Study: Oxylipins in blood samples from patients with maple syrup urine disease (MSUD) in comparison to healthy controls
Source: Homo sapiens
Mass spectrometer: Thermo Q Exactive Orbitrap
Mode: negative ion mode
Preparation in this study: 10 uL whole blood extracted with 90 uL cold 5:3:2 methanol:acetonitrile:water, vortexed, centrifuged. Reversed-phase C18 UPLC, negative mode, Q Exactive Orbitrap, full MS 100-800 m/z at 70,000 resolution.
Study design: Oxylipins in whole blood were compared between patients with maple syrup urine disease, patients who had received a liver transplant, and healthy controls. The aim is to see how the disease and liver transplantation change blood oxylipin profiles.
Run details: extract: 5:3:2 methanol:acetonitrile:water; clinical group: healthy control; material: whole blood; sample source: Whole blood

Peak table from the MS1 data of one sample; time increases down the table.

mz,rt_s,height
177.066,107,1.1e5
228.089,107,9.7e4
158.071,107,9.4e4
260.115,107,9.3e4
194.056,107,8.9e4
217.073,107,7.9e4
452.802,107,7.2e4
577.914,107,6.8e4
225.089,107,6.3e4
217.109,107,4.1e5
171.067,107,3.5e5
189.077,107,3.5e5
149.046,107,3.3e5
229.109,107,2.1e5
202.073,107,1.7e5
232.120,107,1.3e5
198.078,107,1.1e5
156.056,107,1.1e5
214.073,107,1.1e5
122.071,107,1.0e5
180.113,107,9.5e4
135.029,107,8.7e4
232.084,107,7.9e4
172.051,107,7.8e4
184.062,107,7.5e4
203.057,107,7.2e4
258.136,107,7.0e4
188.057,107,6.9e4
149.082,107,6.6e4
199.062,107,6.4e4
206.082,107,6.4e4
183.067,107,6.2e4
131.043,107,5.8e4
146.922,107,3.6e5
458.161,108,1.6e5
122.060,108,5.8e4
286.131,108,5.5e4
196.885,108,2.0e5
259.120,108,1.0e5
606.188,108,8.1e4
155.070,108,5.8e4
133.013,108,5.5e4
192.928,108,2.9e5
139.907,108,8.7e4
189.854,108,8.2e4
506.218,108,8.0e4
497.045,108,5.8e4
191.947,108,5.8e4
434.160,109,8.9e4
165.055,109,1.7e5
148.918,109,1.5e5
559.903,109,6.8e4
235.926,109,5.6e4
323.885,110,9.5e4
210.077,110,2.9e5
375.120,110,2.5e5
114.933,111,5.0e5
200.093,111,9.1e4
236.093,111,8.3e4
353.840,111,6.3e4
354.993,111,5.9e4
170.056,111,5.5e4
208.061,111,5.4e4
255.088,111,3.1e5
204.066,111,2.6e5
478.187,111,1.7e5
136.893,111,1.2e5
193.926,111,3.5e5
212.979,111,1.4e5
149.936,112,4.4e5
118.926,112,3.1e5
227.093,112,8.0e4
153.946,112,6.6e4
344.017,112,6.2e4
609.954,112,5.3e4
194.923,112,1.0e5
490.187,112,1.0e5
385.169,112,3.4e5
377.136,112,1.2e5
116.931,112,6.9e4
248.140,112,5.7e4
168.988,113,2.8e5
544.198,113,1.6e5
219.125,113,1.3e5
550.208,113,9.9e4
236.878,113,5.7e4
136.931,113,9.8e4
159.938,113,7.3e4
197.807,113,5.6e4
195.050,113,6.6e4
201.113,114,2.0e5
197.081,114,1.2e5
165.836,114,9.8e4
160.934,115,2.7e5
212.002,115,9.4e4
207.050,115,1.2e5
457.091,115,1.4e5
315.135,115,1.2e5
532.197,115,9.9e4
459.051,115,8.7e4
417.084,115,7.9e4
427.100,115,7.0e4
462.048,115,6.5e4
461.050,115,5.8e4
160.961,115,5.4e4
479.072,115,5.4e4
270.078,116,1.9e5
443.077,116,1.3e5
546.213,116,1.2e5
648.199,116,1.0e5
154.897,116,8.9e4
389.136,116,6.9e4
443.920,116,6.6e4
369.022,116,5.6e4
498.190,116,5.3e4
456.179,116,1.9e5
590.239,116,6.6e4
505.206,116,5.5e4
476.171,117,1.4e5
225.113,117,5.9e4
534.213,117,3.8e5
116.070,117,2.8e5
504.203,117,2.0e5
141.055,117,5.0e4
317.114,117,2.2e5
490.223,117,1.4e5
156.915,117,5.1e4
231.125,118,1.2e5
163.839,118,1.1e5
160.039,118,6.1e4
465.138,118,1.1e5
200.010,118,7.4e4
114.055,118,6.4e4
469.140,118,2.0e5
216.106,118,1.1e5
119.049,119,8.5e4
172.116,119,6.9e4
146.982,119,8.4e4
177.040,119,8.2e4
172.105,119,6.4e4
241.012,119,6.0e4
509.096,119,5.9e4
332.928,119,5.0e4
433.112,120,3.4e5
273.125,120,1.3e5
175.024,120,5.9e4
518.218,120,3.1e5
228.088,120,1.5e5
499.187,120,1.5e5
618.188,120,7.7e4
383.154,120,7.3e4
260.916,120,6.4e4
331.133,120,5.5e4
152.034,121,3.6e5
632.205,121,5.9e4
564.224,121,5.8e4
450.192,121,1.1e5
446.197,121,8.1e4
232.059,121,5.9e4
222.932,121,5.8e4
180.859,121,5.5e4
617.738,122,2.8e5
306.060,122,8.9e4
208.953,122,5.5e4
136.963,122,5.4e4
227.129,123,1.9e5
161.885,123,5.2e4
343.140,123,2.7e5
544.129,123,1.5e5
217.017,123,1.3e5
688.277,123,6.7e4
373.979,123,5.9e4
558.142,124,2.0e5
560.101,124,9.5e4
528.151,124,8.1e4
304.061,124,6.1e4
516.096,124,8.7e4
517.094,124,8.4e4
580.126,124,6.8e4
514.186,124,1.8e5
328.059,124,1.6e5
141.091,124,1.3e5
528.202,124,1.1e5
550.146,124,1.1e5
136.891,124,9.9e4
146.024,124,5.9e4
283.119,124,5.3e4
209.079,125,4.7e5
454.163,125,2.9e5
125.096,125,2.8e5
272.089,125,1.4e5
690.292,125,1.3e5
164.071,125,1.0e5
315.099,125,9.6e4
722.319,125,8.2e4
271.050,125,7.1e4
333.111,125,7.0e4
696.281,125,6.4e4
530.147,125,6.1e4
165.018,125,5.5e4
